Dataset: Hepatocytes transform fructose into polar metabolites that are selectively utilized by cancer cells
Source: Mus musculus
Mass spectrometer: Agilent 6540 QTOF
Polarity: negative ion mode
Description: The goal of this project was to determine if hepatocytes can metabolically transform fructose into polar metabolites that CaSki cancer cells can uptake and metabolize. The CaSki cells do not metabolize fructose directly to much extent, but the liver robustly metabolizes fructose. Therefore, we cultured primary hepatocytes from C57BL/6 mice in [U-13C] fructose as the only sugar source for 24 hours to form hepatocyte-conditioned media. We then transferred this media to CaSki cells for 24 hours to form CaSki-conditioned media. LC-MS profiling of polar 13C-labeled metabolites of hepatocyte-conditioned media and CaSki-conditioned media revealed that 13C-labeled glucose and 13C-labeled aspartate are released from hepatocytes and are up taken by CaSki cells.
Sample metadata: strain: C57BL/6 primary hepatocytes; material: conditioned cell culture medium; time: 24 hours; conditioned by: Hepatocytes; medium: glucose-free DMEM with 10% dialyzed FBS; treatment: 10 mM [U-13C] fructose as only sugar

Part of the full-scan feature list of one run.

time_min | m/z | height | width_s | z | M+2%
18.37 | 194.869 | 9.3e2 | 4 | - | -
18.37 | 205.836 | 6.6e2 | 7 | - | -
18.41 | 176.845 | 7.8e2 | 29 | - | -
18.41 | 180.989 | 5.7e2 | 11 | - | -
18.42 | 210.984 | 6.0e2 | 18 | - | -
18.44 | 982.005 | 1.1e3 | 172 | - | -
18.44 | 288.979 | 7.0e2 | 11 | - | -
18.46 | 188.982 | 1.3e3 | 17 | - | -
18.46 | 128.039 | 7.5e2 | 14 | - | -
18.47 | 444.977 | 2.0e3 | 195 | - | -
18.47 | 238.929 | 5.7e2 | 32 | - | -
18.49 | 419.840 | 6.8e2 | 14 | - | -
18.49 | 561.873 | 6.8e2 | 10 | - | -
18.49 | 372.906 | 6.5e2 | 12 | - | -
18.49 | 325.191 | 6.1e2 | 6 | - | -
18.51 | 294.182 | 1.2e3 | 75 | - | -
18.51 | 694.960 | 9.1e2 | 45 | - | -
18.51 | 561.880 | 6.4e2 | 51 | - | -
18.51 | 324.890 | 6.0e2 | 8 | - | -
18.52 | 544.969 | 1.1e3 | 67 | - | -
18.52 | 123.991 | 8.0e2 | 50 | - | -
18.52 | 149.005 | 7.2e2 | 24 | - | -
18.54 | 160.951 | 6.7e2 | 30 | - | -
18.54 | 284.274 | 6.5e2 | 14 | - | -
18.57 | 388.973 | 7.2e2 | 18 | - | -
18.59 | 325.187 | 7.8e2 | 9 | - | -
18.61 | 116.932 | 8.4e2 | 10 | - | -
18.62 | 101.066 | 8.8e2 | 6 | - | -
18.62 | 103.999 | 6.6e2 | 10 | - | -
18.64 | 256.239 | 1.1e3 | 41 | - | -
18.64 | 191.013 | 7.6e2 | 11 | - | -
18.64 | 241.000 | 5.8e2 | 7 | - | -
18.66 | 182.990 | 6.8e2 | 18 | - | -
18.67 | 651.808 | 5.8e2 | 31 | - | -
18.69 | 95.982 | 1.2e3 | 106 | - | -
18.69 | 280.988 | 1.1e3 | 77 | - | -
18.69 | 324.887 | 6.9e2 | 4 | - | -
18.71 | 494.974 | 1.4e3 | 64 | - | -
18.71 | 196.872 | 8.9e2 | 7 | - | -
18.74 | 419.844 | 7.7e2 | 24 | - | -
